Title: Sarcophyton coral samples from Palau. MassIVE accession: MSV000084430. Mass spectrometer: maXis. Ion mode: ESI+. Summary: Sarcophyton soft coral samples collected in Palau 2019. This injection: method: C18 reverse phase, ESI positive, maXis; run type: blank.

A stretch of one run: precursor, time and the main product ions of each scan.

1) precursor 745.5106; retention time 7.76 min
{124.9725, 4%}
{158.9396, 3%}
{183.9931, 3%}
{184.0533, 100%}
{185.0545, 6%}
{341.2076, 3%}
{427.2054, 7%}
{428.2096, 4%}
{430.2933, 4%}
{431.2405, 4%}
{689.3829, 3%}
{745.5109, 99%}

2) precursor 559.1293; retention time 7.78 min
{76.9394, 1%}
{218.9006, 1%}
{286.9953, 1%}
{301.0464, 1%}
{466.3262, 1%}
{549.5820, 1%}
{559.1285, 100%}

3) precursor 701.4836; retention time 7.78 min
{158.9453, 1%}
{182.0373, 2%}
{311.2770, 2%}
{385.2348, 1%}
{441.2061, 2%}
{556.5433, 1%}
{560.1348, 1%}
{644.0187, 2%}
{701.4822, 100%}

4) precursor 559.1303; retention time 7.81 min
{158.9423, 1%}
{216.8987, 1%}
{225.0459, 1%}
{227.0230, 1%}
{284.0369, 1%}
{325.2066, 1%}
{357.0576, 1%}
{559.1292, 100%}

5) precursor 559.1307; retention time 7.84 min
{123.0902, 3%}
{226.9339, 4%}
{300.0562, 3%}
{339.1776, 3%}
{341.2125, 3%}
{357.0612, 3%}
{559.1293, 100%}

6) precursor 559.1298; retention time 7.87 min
{244.8347, 5%}
{250.1081, 6%}
{487.3487, 6%}
{559.1307, 100%}

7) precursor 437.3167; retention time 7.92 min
{184.8669, 17%}
{279.1119, 6%}
{437.3181, 100%}

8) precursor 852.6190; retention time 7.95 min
{85.0688, 15%}
{113.1051, 7%}
{184.0516, 20%}
{251.1156, 6%}
{283.0045, 11%}
{354.3253, 17%}
{425.2997, 12%}
{426.2964, 6%}
{451.2523, 7%}
{475.2668, 5%}
{533.2776, 4%}
{596.5347, 9%}
{665.5886, 19%}
{666.5999, 7%}
{667.6003, 100%}
{668.6038, 41%}
{669.6019, 10%}
{849.6428, 4%}

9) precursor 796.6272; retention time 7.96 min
{184.0525, 100%}
{185.0570, 13%}
{311.1718, 2%}
{437.1923, 5%}
{793.5604, 3%}
{794.6636, 3%}
{796.6199, 14%}

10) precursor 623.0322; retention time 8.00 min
{289.9308, 7%}
{290.9156, 4%}
{291.9265, 4%}
{331.9434, 10%}
{351.9507, 8%}
{353.9465, 4%}
{373.9550, 4%}
{393.9633, 19%}
{413.9716, 12%}
{415.9663, 11%}
{455.9821, 17%}
{457.9777, 4%}
{475.9889, 19%}
{477.9850, 31%}
{540.0032, 84%}
{541.0048, 11%}
{558.0143, 29%}
{623.0314, 100%}

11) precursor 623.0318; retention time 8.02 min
{289.9315, 6%}
{290.9131, 4%}
{331.9440, 11%}
{351.9508, 8%}
{353.9467, 4%}
{373.9572, 4%}
{393.9630, 18%}
{413.9705, 11%}
{415.9657, 11%}
{455.9826, 16%}
{457.9781, 5%}
{475.9902, 20%}
{477.9852, 31%}
{478.9854, 5%}
{540.0038, 81%}
{541.0072, 11%}
{558.0153, 29%}
{623.0317, 100%}

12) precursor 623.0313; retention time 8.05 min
{269.9233, 4%}
{289.9314, 6%}
{331.9433, 11%}
{351.9498, 7%}
{353.9465, 5%}
{373.9557, 4%}
{393.9640, 20%}
{413.9703, 12%}
{415.9666, 13%}
{455.9822, 17%}
{457.9792, 6%}
{475.9896, 18%}
{477.9849, 31%}
{478.9868, 4%}
{540.0041, 82%}
{541.0068, 9%}
{558.0148, 27%}
{623.0317, 100%}

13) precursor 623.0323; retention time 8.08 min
{269.9229, 4%}
{289.9313, 6%}
{290.9149, 4%}
{331.9433, 11%}
{351.9512, 6%}
{353.9451, 4%}
{393.9631, 19%}
{413.9703, 13%}
{415.9666, 11%}
{455.9834, 15%}
{457.9781, 5%}
{475.9890, 20%}
{477.9847, 33%}
{478.9843, 4%}
{540.0043, 88%}
{541.0061, 9%}
{558.0152, 27%}
{623.0316, 100%}

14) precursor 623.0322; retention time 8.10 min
{269.9233, 4%}
{289.9299, 6%}
{331.9437, 10%}
{351.9514, 8%}
{353.9469, 4%}
{393.9638, 17%}
{413.9717, 11%}
{415.9668, 10%}
{455.9829, 15%}
{457.9801, 5%}
{475.9892, 19%}
{477.9855, 32%}
{478.9832, 4%}
{540.0035, 80%}
{541.0067, 11%}
{558.0146, 27%}
{559.0175, 4%}
{623.0321, 100%}

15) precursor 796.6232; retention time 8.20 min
{184.0523, 100%}
{185.0582, 11%}
{793.6466, 3%}
{796.6223, 10%}

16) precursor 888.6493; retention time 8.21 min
{85.0672, 5%}
{104.0770, 55%}
{184.0517, 20%}
{482.3590, 26%}
{483.3692, 7%}
{500.4823, 6%}
{510.3911, 32%}
{511.3927, 10%}
{518.4926, 5%}
{520.5063, 7%}
{544.3140, 9%}
{587.5483, 4%}
{701.6111, 6%}
{702.6188, 5%}
{870.6278, 5%}
{871.6310, 5%}
{886.6155, 4%}
{888.6507, 100%}

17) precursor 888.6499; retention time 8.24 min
{104.0770, 55%}
{105.0796, 5%}
{154.9865, 6%}
{184.0532, 24%}
{207.9773, 6%}
{482.3596, 27%}
{483.3598, 8%}
{510.3880, 31%}
{511.3971, 6%}
{518.4948, 5%}
{520.5069, 15%}
{572.3472, 6%}
{701.6074, 11%}
{702.6209, 5%}
{870.6346, 6%}
{871.6481, 7%}
{886.6348, 9%}
{888.6490, 100%}

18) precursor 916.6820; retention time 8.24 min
{86.0634, 3%}
{104.0766, 34%}
{184.0524, 22%}
{368.0398, 3%}
{492.3792, 3%}
{510.3893, 54%}
{511.3886, 16%}
{512.3897, 3%}
{530.5261, 3%}
{548.5361, 8%}
{549.5387, 3%}
{572.3418, 7%}
{573.3450, 2%}
{593.1848, 3%}
{625.2303, 7%}
{898.6713, 11%}
{899.6700, 5%}
{916.6819, 100%}

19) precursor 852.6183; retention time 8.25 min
{71.0505, 7%}
{113.1045, 8%}
{141.1400, 6%}
{184.0527, 35%}
{216.9147, 6%}
{407.2894, 6%}
{425.2930, 12%}
{428.3103, 6%}
{509.2300, 5%}
{665.5875, 24%}
{666.5890, 16%}
{667.6038, 100%}
{668.6092, 58%}
{669.6104, 22%}
{670.5918, 5%}
{717.5309, 10%}
{718.5570, 5%}
{850.5823, 5%}

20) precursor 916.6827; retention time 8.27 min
{104.0768, 37%}
{105.0818, 2%}
{184.0529, 29%}
{368.0404, 3%}
{492.3787, 4%}
{493.3724, 3%}
{510.3893, 43%}
{511.3955, 14%}
{512.3959, 3%}
{548.5388, 6%}
{572.3456, 8%}
{573.3473, 4%}
{590.3676, 3%}
{625.2153, 2%}
{643.2213, 3%}
{898.6688, 11%}
{899.6757, 6%}
{916.6830, 100%}

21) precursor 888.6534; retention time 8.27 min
{104.0771, 49%}
{105.0801, 4%}
{184.0517, 23%}
{368.0421, 5%}
{482.3569, 30%}
{483.3634, 5%}
{510.3905, 33%}
{511.3895, 11%}
{518.4916, 7%}
{519.5043, 4%}
{520.5074, 9%}
{572.3447, 4%}
{701.6147, 10%}
{702.6120, 6%}
{870.6356, 10%}
{871.6440, 7%}
{886.5997, 5%}
{888.6521, 100%}

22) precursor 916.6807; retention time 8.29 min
{104.0771, 36%}
{105.0796, 2%}
{184.0542, 16%}
{433.3056, 2%}
{492.3877, 3%}
{510.3900, 41%}
{511.3902, 16%}
{548.5372, 9%}
{549.5379, 4%}
{550.5449, 3%}
{572.3407, 5%}
{625.2253, 7%}
{643.2347, 4%}
{898.6670, 6%}
{899.6766, 5%}
{903.5045, 4%}
{914.6544, 2%}
{916.6828, 100%}

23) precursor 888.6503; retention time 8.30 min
{104.0777, 46%}
{184.0522, 26%}
{185.0576, 5%}
{482.3583, 25%}
{483.3576, 13%}
{500.4861, 5%}
{502.5023, 6%}
{510.3880, 26%}
{511.3945, 12%}
{518.4835, 5%}
{520.5019, 6%}
{572.3394, 4%}
{587.5551, 5%}
{701.6104, 10%}
{870.6410, 11%}
{871.6386, 6%}
{886.6292, 8%}
{888.6511, 100%}

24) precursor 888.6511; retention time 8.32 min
{104.0773, 43%}
{105.0791, 5%}
{184.0525, 30%}
{368.0437, 4%}
{482.3575, 36%}
{483.3564, 7%}
{500.4803, 4%}
{510.3911, 29%}
{511.3939, 6%}
{518.4949, 8%}
{520.5071, 7%}
{521.5108, 5%}
{544.3170, 4%}
{701.6080, 8%}
{870.6302, 8%}
{871.6391, 5%}
{886.6154, 6%}
{888.6511, 100%}

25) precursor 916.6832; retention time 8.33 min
{104.0775, 39%}
{184.0513, 28%}
{368.0419, 4%}
{492.3772, 8%}
{510.3883, 67%}
{511.3933, 18%}
{530.5284, 6%}
{548.5394, 8%}
{549.5482, 3%}
{572.3460, 12%}
{590.3597, 6%}
{625.2253, 11%}
{643.2396, 5%}
{898.6808, 10%}
{899.6798, 4%}
{903.5258, 3%}
{914.6419, 3%}
{916.6819, 100%}

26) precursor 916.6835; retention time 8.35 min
{104.0774, 47%}
{105.0801, 5%}
{184.0517, 30%}
{368.0402, 4%}
{492.3791, 9%}
{497.3028, 4%}
{510.3885, 63%}
{511.3908, 26%}
{530.5188, 4%}
{548.5369, 7%}
{549.5442, 4%}
{572.3497, 6%}
{625.2177, 12%}
{643.2285, 8%}
{898.6682, 10%}
{899.6725, 7%}
{914.6713, 3%}
{916.6829, 100%}

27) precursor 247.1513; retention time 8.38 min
{124.0602, 100%}
{148.0615, 20%}
{161.0554, 5%}
{165.0953, 12%}

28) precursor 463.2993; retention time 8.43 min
{158.9400, 8%}
{167.0352, 6%}
{184.0512, 5%}
{184.8681, 6%}
{225.0252, 5%}
{277.1711, 7%}
{299.0486, 5%}
{339.0907, 5%}
{341.1931, 5%}
{351.1736, 12%}
{461.2972, 5%}
{461.3610, 6%}
{463.2986, 100%}

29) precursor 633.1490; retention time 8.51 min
{104.0763, 2%}
{137.0308, 1%}
{159.0941, 2%}
{184.8683, 4%}
{226.9336, 1%}
{293.1537, 1%}
{300.8094, 1%}
{313.2619, 2%}
{356.0667, 1%}
{446.7127, 1%}
{484.2679, 1%}
{633.1497, 100%}

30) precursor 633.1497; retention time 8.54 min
{80.9137, 1%}
{184.8659, 1%}
{224.0453, 1%}
{226.9318, 1%}
{242.8348, 1%}
{252.8620, 1%}
{265.1250, 1%}
{286.9944, 1%}
{301.0456, 1%}
{346.7801, 1%}
{347.7836, 1%}
{355.0621, 1%}
{356.0601, 1%}
{357.0558, 2%}
{407.1970, 1%}
{630.4074, 1%}
{631.5334, 1%}
{633.1517, 100%}

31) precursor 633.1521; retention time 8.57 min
{73.0127, 4%}
{161.1105, 4%}
{184.8659, 5%}
{294.8519, 4%}
{357.0574, 4%}
{437.1754, 3%}
{554.7526, 4%}
{631.4026, 5%}
{633.1489, 100%}

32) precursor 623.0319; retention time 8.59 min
{269.9230, 5%}
{289.9305, 6%}
{331.9442, 11%}
{333.9393, 4%}
{351.9504, 7%}
{353.9462, 5%}
{393.9640, 20%}
{413.9705, 14%}
{415.9657, 13%}
{455.9833, 16%}
{457.9782, 6%}
{475.9901, 22%}
{477.9857, 34%}
{478.9831, 4%}
{540.0037, 89%}
{541.0064, 11%}
{558.0143, 28%}
{623.0313, 100%}

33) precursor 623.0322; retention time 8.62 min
{269.9236, 4%}
{289.9302, 6%}
{331.9434, 10%}
{351.9496, 7%}
{353.9445, 4%}
{393.9637, 17%}
{413.9705, 10%}
{415.9650, 11%}
{455.9823, 15%}
{457.9789, 5%}
{475.9896, 19%}
{477.9850, 32%}
{540.0035, 81%}
{541.0045, 9%}
{558.0160, 27%}
{623.0318, 100%}

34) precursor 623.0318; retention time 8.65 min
{269.9229, 5%}
{289.9299, 5%}
{290.9142, 5%}
{331.9432, 14%}
{351.9507, 7%}
{353.9457, 5%}
{393.9632, 21%}
{395.9618, 4%}
{413.9712, 14%}
{415.9659, 13%}
{455.9831, 16%}
{457.9767, 6%}
{475.9901, 19%}
{477.9852, 36%}
{540.0041, 88%}
{541.0067, 11%}
{558.0145, 29%}
{623.0316, 100%}

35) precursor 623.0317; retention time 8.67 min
{287.9350, 4%}
{289.9299, 6%}
{290.9155, 4%}
{331.9436, 10%}
{351.9503, 7%}
{373.9567, 4%}
{393.9639, 18%}
{413.9710, 12%}
{415.9665, 10%}
{455.9837, 14%}
{457.9786, 5%}
{475.9903, 16%}
{477.9852, 30%}
{540.0039, 85%}
{541.0070, 11%}
{558.0151, 26%}
{623.0319, 100%}

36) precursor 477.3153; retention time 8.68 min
{125.0336, 7%}
{135.0186, 7%}
{153.0306, 42%}
{154.0358, 4%}
{171.0439, 39%}
{172.0471, 4%}
{251.0306, 2%}
{253.0583, 2%}
{284.8013, 2%}
{305.1592, 7%}
{306.1654, 4%}
{339.1866, 3%}
{365.1851, 22%}
{366.1875, 7%}
{417.2905, 14%}
{418.2870, 2%}
{419.3026, 2%}
{477.3140, 100%}

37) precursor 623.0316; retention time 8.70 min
{289.9306, 4%}
{331.9443, 8%}
{351.9489, 7%}
{393.9630, 17%}
{413.9705, 12%}
{415.9669, 12%}
{455.9821, 16%}
{457.9790, 5%}
{475.9890, 17%}
{477.9860, 34%}
{478.9813, 3%}
{540.0042, 80%}
{541.0049, 9%}
{558.0157, 26%}
{623.0321, 100%}

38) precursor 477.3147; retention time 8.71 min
{80.9132, 3%}
{125.0327, 5%}
{135.0179, 10%}
{153.0302, 57%}
{171.0434, 39%}
{172.0468, 7%}
{184.8682, 5%}
{251.0263, 3%}
{284.8024, 4%}
{305.1639, 12%}
{339.1805, 5%}
{341.2054, 3%}
{365.1819, 21%}
{417.2918, 15%}
{418.2942, 4%}
{475.2734, 3%}
{475.3444, 3%}
{477.3156, 100%}

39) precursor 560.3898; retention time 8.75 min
{158.9395, 10%}
{184.8686, 17%}
{185.8663, 9%}
{236.1088, 14%}
{282.2710, 7%}
{386.2318, 5%}
{388.2396, 21%}
{389.2329, 7%}
{421.2957, 5%}
{448.2617, 24%}
{498.3530, 7%}
{500.3641, 18%}
{557.4053, 6%}
{557.4435, 27%}
{558.3729, 8%}
{558.4341, 10%}
{560.3912, 100%}

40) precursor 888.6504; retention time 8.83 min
{104.0771, 60%}
{184.0544, 23%}
{253.2735, 5%}
{391.2740, 6%}
{482.3576, 32%}
{483.3546, 7%}
{500.4881, 8%}
{510.3882, 22%}
{511.3968, 11%}
{518.4855, 6%}
{572.3416, 5%}
{685.6118, 5%}
{701.6073, 10%}
{702.6083, 10%}
{870.6390, 10%}
{871.6381, 6%}
{886.6346, 6%}
{888.6505, 100%}

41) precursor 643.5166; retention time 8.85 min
{96.0575, 5%}
{111.0865, 5%}
{119.0569, 5%}
{184.8711, 6%}
{256.2478, 6%}
{262.2404, 67%}
{263.2411, 15%}
{264.2551, 18%}
{280.2510, 15%}
{281.2545, 6%}
{284.8017, 5%}
{334.3053, 5%}
{500.4775, 90%}
{501.4823, 35%}
{502.4960, 11%}
{518.4880, 100%}
{519.4941, 44%}
{520.4966, 19%}

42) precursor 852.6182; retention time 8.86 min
{71.0501, 8%}
{85.0684, 8%}
{113.1033, 6%}
{184.0540, 14%}
{425.2992, 5%}
{428.3106, 7%}
{471.3260, 5%}
{665.5916, 8%}
{666.5826, 6%}
{667.6044, 100%}
{668.6050, 54%}
{669.6049, 10%}
{717.5434, 13%}
{718.5498, 7%}
{849.5851, 8%}
{850.5870, 6%}
{850.6710, 5%}
{850.7400, 5%}

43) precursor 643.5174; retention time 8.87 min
{79.0199, 6%}
{126.0020, 5%}
{133.0743, 5%}
{184.8698, 13%}
{256.2498, 8%}
{262.2369, 57%}
{263.2416, 15%}
{264.2539, 10%}
{280.2495, 20%}
{281.2521, 6%}
{334.2975, 6%}
{500.4791, 100%}
{501.4838, 32%}
{502.4918, 17%}
{503.5011, 8%}
{518.4904, 91%}
{519.4923, 31%}
{520.5065, 17%}

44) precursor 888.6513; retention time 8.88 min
{104.0770, 52%}
{184.0535, 22%}
{207.9820, 5%}
{352.7899, 6%}
{375.2825, 5%}
{482.3595, 30%}
{483.3612, 5%}
{500.4754, 6%}
{510.3870, 31%}
{511.3967, 6%}
{518.5084, 5%}
{572.3466, 7%}
{701.6098, 10%}
{702.6096, 5%}
{870.6517, 5%}
{871.6467, 5%}
{886.6240, 9%}
{888.6520, 100%}

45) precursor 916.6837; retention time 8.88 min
{104.0772, 19%}
{184.0529, 7%}
{259.1551, 100%}
{260.1580, 13%}
{398.2772, 2%}
{492.3777, 3%}
{510.3884, 26%}
{511.3857, 6%}
{572.3477, 2%}
{625.2189, 14%}
{643.2321, 3%}
{898.6436, 3%}
{899.6650, 2%}
{916.6825, 35%}

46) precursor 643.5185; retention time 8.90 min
{95.0537, 7%}
{184.8676, 9%}
{245.2092, 5%}
{262.2388, 64%}
{263.2422, 12%}
{264.2523, 14%}
{280.2490, 25%}
{334.3030, 5%}
{339.1812, 4%}
{500.4787, 100%}
{501.4816, 32%}
{502.4925, 16%}
{503.4991, 7%}
{518.4898, 97%}
{519.4937, 36%}
{520.5032, 19%}
{522.5211, 5%}
{625.5057, 6%}

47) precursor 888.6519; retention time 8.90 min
{104.0765, 66%}
{184.0524, 23%}
{207.9825, 5%}
{482.3633, 21%}
{483.3605, 6%}
{510.3896, 32%}
{511.3888, 9%}
{518.4916, 10%}
{572.3490, 6%}
{572.3934, 6%}
{573.3539, 5%}
{683.5902, 7%}
{701.6052, 7%}
{702.6207, 8%}
{870.6403, 8%}
{871.6465, 8%}
{886.5947, 5%}
{888.6498, 100%}

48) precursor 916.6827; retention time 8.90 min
{104.0770, 38%}
{184.0531, 18%}
{203.0925, 4%}
{259.1550, 100%}
{260.1573, 18%}
{261.1562, 5%}
{284.8068, 4%}
{510.3894, 46%}
{511.3920, 13%}
{512.3997, 4%}
{572.3415, 11%}
{625.2214, 33%}
{626.2236, 8%}
{643.2310, 12%}
{898.6822, 10%}
{899.6667, 6%}
{903.5189, 6%}
{916.6797, 93%}

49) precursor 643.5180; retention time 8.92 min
{109.0737, 5%}
{119.0562, 5%}
{245.2182, 5%}
{256.2542, 5%}
{262.2382, 73%}
{263.2454, 12%}
{264.2545, 9%}
{280.2487, 20%}
{281.2520, 7%}
{284.8007, 5%}
{334.2983, 7%}
{500.4791, 98%}
{501.4829, 31%}
{502.4870, 12%}
{518.4906, 100%}
{519.4939, 31%}
{520.5022, 15%}
{521.5107, 6%}

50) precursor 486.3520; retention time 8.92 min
{90.9449, 6%}
{107.9372, 8%}
{157.0643, 6%}
{184.8671, 12%}
{185.8730, 6%}
{262.0905, 16%}
{284.7995, 9%}
{374.2186, 67%}
{375.2259, 16%}
{486.3524, 100%}

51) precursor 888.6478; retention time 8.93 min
{104.0771, 40%}
{154.9869, 6%}
{184.0513, 35%}
{226.9332, 5%}
{482.3521, 34%}
{483.3573, 10%}
{500.4830, 6%}
{510.3871, 47%}
{511.3943, 11%}
{518.4998, 11%}
{546.6259, 5%}
{573.3374, 5%}
{687.4844, 7%}
{701.6124, 11%}
{702.6053, 7%}
{870.6423, 9%}
{886.6600, 6%}
{888.6502, 100%}

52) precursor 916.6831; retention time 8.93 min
{104.0767, 39%}
{184.0520, 22%}
{259.1536, 45%}
{260.1550, 6%}
{284.7958, 7%}
{492.3688, 8%}
{510.3905, 56%}
{511.3878, 12%}
{512.3979, 7%}
{572.3480, 10%}
{625.2213, 33%}
{642.2315, 6%}
{643.2349, 17%}
{903.5322, 6%}
{912.7166, 6%}
{913.6178, 7%}
{914.6800, 7%}
{916.6827, 100%}

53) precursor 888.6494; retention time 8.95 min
{104.0761, 44%}
{105.0791, 7%}
{184.0507, 28%}
{207.9787, 9%}
{284.8020, 5%}
{482.3584, 16%}
{483.3608, 6%}
{510.3857, 23%}
{511.3921, 13%}
{518.4899, 8%}
{572.3526, 5%}
{701.6133, 20%}
{702.6132, 6%}
{717.5475, 5%}
{870.6391, 7%}
{871.6372, 6%}
{886.6425, 5%}
{888.6517, 100%}

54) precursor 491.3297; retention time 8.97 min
{147.0930, 3%}
{184.8708, 7%}
{302.8105, 3%}
{347.1661, 4%}
{377.1830, 10%}
{379.2024, 23%}
{380.2077, 8%}
{489.3135, 4%}
{491.3292, 100%}

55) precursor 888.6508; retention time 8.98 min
{104.0781, 24%}
{184.0500, 10%}
{207.9784, 9%}
{284.8026, 5%}
{482.3551, 26%}
{483.3584, 8%}
{510.3910, 30%}
{511.3951, 9%}
{518.4953, 6%}
{520.5009, 4%}
{544.3170, 4%}
{683.6033, 4%}
{687.4809, 5%}
{701.6050, 6%}
{702.6077, 4%}
{870.6404, 11%}
{886.6144, 6%}
{888.6449, 100%}

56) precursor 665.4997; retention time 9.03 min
{129.9743, 11%}
{147.9893, 96%}
{166.0019, 6%}
{184.8658, 7%}
{244.8245, 8%}
{284.8032, 17%}
{346.7801, 8%}
{355.1268, 7%}
{357.1922, 8%}
{540.4744, 93%}
{541.4764, 18%}
{542.4891, 11%}
{558.4855, 100%}
{559.4857, 25%}
{622.0275, 38%}
{623.0295, 6%}
{663.4573, 12%}
{665.5008, 58%}

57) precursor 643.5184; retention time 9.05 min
{97.0705, 6%}
{119.0575, 5%}
{126.0037, 3%}
{184.8690, 3%}
{256.2508, 4%}
{262.2383, 77%}
{263.2421, 12%}
{264.2521, 6%}
{280.2513, 21%}
{281.2546, 7%}
{334.2986, 6%}
{500.4793, 97%}
{501.4815, 41%}
{502.4899, 10%}
{518.4896, 100%}
{519.4940, 39%}
{520.4969, 8%}
{625.5044, 4%}

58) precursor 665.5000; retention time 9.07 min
{129.9762, 14%}
{147.9890, 85%}
{184.8670, 5%}
{280.2444, 6%}
{284.7979, 7%}
{285.7987, 9%}
{307.1704, 5%}
{538.5168, 7%}
{540.4713, 69%}
{541.4799, 26%}
{542.4797, 11%}
{558.4827, 46%}
{559.4873, 35%}
{560.4951, 12%}
{622.0287, 24%}
{647.4435, 5%}
{662.4555, 7%}
{665.4988, 100%}

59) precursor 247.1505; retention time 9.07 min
{83.0280, 8%}
{124.0603, 100%}
{125.0622, 9%}
{132.0623, 7%}
{135.9433, 8%}
{148.0618, 37%}
{163.0779, 5%}
{165.0934, 10%}

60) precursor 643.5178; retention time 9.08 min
{97.0695, 4%}
{109.0724, 3%}
{119.0563, 4%}
{133.0757, 3%}
{245.2094, 5%}
{256.2485, 3%}
{262.2381, 84%}
{263.2403, 12%}
{280.2505, 27%}
{281.2545, 4%}
{334.3008, 5%}
{500.4792, 100%}
{501.4833, 38%}
{502.4890, 6%}
{518.4907, 97%}
{519.4932, 35%}
{520.4989, 8%}
{625.5087, 4%}
